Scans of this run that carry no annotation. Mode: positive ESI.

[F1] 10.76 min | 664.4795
**50-100%** 662.4973; 664.4790
**20-50%** 550.3694; 552.3538
**5-20%** 214.1220; 264.2693; 278.1396; 324.1465; 334.2056; 344.1813; 373.2581; 380.2058; 436.2659; 440.2317; 448.3484; 492.3331; 553.3561; 661.4738

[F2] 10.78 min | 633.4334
**50-100%** 633.4353
**20-50%** 521.3083
**5-20%** 241.0739; 264.2700; 297.1289; 297.3380; 337.1304; 409.1801; 410.1907; 522.3130; 523.3229
**0-5%** 207.1022; 239.0517; 251.1317; 268.2953; 465.2449; 478.3266; 577.3650

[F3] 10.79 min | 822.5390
**50-100%** 283.1185; 819.5265; 820.5439; 822.5433
**20-50%** 323.1154; 761.5163; 818.5594
**5-20%** 237.1132; 281.1042; 284.1198; 293.1764; 325.1291; 435.2739; 524.3610; 709.4239; 759.5077; 760.5328; 763.5128

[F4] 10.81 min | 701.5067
**50-100%** 701.5071
**5-20%** 589.3799; 645.3660
**0-5%** 117.0905; 185.0865; 359.2151; 375.1836; 459.3260; 487.3100; 564.5151; 589.3049; 590.3835; 594.3895; 605.5441; 644.3631; 646.3596; 698.4531; 699.4671

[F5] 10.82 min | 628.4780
**50-100%** 239.0548; 241.0706
**20-50%** 149.0579; 169.0508; 177.0570; 195.0674; 197.0763; 221.0445; 315.1378
**5-20%** 150.0684; 195.0975; 213.0755; 223.0597; 239.0945; 240.0562; 295.1128; 297.1319; 625.5351

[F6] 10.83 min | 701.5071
**50-100%** 701.5068
**5-20%** 459.3138; 589.3792; 590.3868
**0-5%** 264.2640; 267.0923; 450.1133; 459.2434; 460.3207; 482.2681; 488.2928; 496.1532; 533.3235; 589.2988; 594.4059; 634.4316; 644.3479; 698.4424

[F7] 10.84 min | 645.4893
**50-100%** 177.0876; 264.2664; 378.2231
**20-50%** 178.0868; 190.1252; 226.1224; 262.2508; 282.2813; 286.1467; 304.1520; 308.1423; 309.1989; 360.2117; 379.2323; 417.2543; 469.3472; 642.5276; 643.4986

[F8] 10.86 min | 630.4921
**50-100%** 241.0699
**20-50%** 197.0805; 221.0432; 297.1341; 521.3036
**5-20%** 121.0654; 151.0762; 169.0502; 169.0876; 179.0695; 195.0652; 223.0583; 239.0543; 242.0740; 298.1330; 521.3784; 522.3116; 577.3720

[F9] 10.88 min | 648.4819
**50-100%** 190.1223; 264.2701; 286.1447; 304.1517; 378.2277; 406.2221
**20-50%** 177.0852; 226.1211; 263.1273; 276.1546; 282.2753; 287.1494; 322.1623; 350.1609; 360.2118; 379.2316; 462.2904; 648.4835

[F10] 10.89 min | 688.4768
**50-100%** 688.4755
**20-50%** 264.2733
**5-20%** 113.1312; 135.1213; 177.1416; 286.1405; 352.0943; 464.2202; 474.4560; 479.4180; 576.3463; 577.3585; 577.4627; 589.1047; 619.5249; 620.5265; 685.4400; 686.4537

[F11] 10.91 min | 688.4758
**50-100%** 688.4765
**20-50%** 418.2539; 464.2428; 576.3489; 686.5159
**5-20%** 87.0584; 264.2673; 297.0877; 313.1788; 406.2990; 445.9817; 465.2570; 516.3669; 553.3944; 556.4110; 685.4446; 685.5541; 686.4377

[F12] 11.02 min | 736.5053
**50-100%** 239.0921; 733.4844; 734.4969; 736.5036
**20-50%** 184.0757; 257.1049
**5-20%** 101.0686; 193.0832; 221.0811; 235.1308; 237.0771; 255.0824; 265.1124; 620.5222; 647.4290; 673.4698; 676.4784; 732.5137

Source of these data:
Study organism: Homo sapiens
Acquired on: maXis
Preparation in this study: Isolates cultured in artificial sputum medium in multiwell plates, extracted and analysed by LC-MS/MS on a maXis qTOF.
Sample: material: culture; medium: artificial sputum medium
Dataset: CF Strains ASM Media
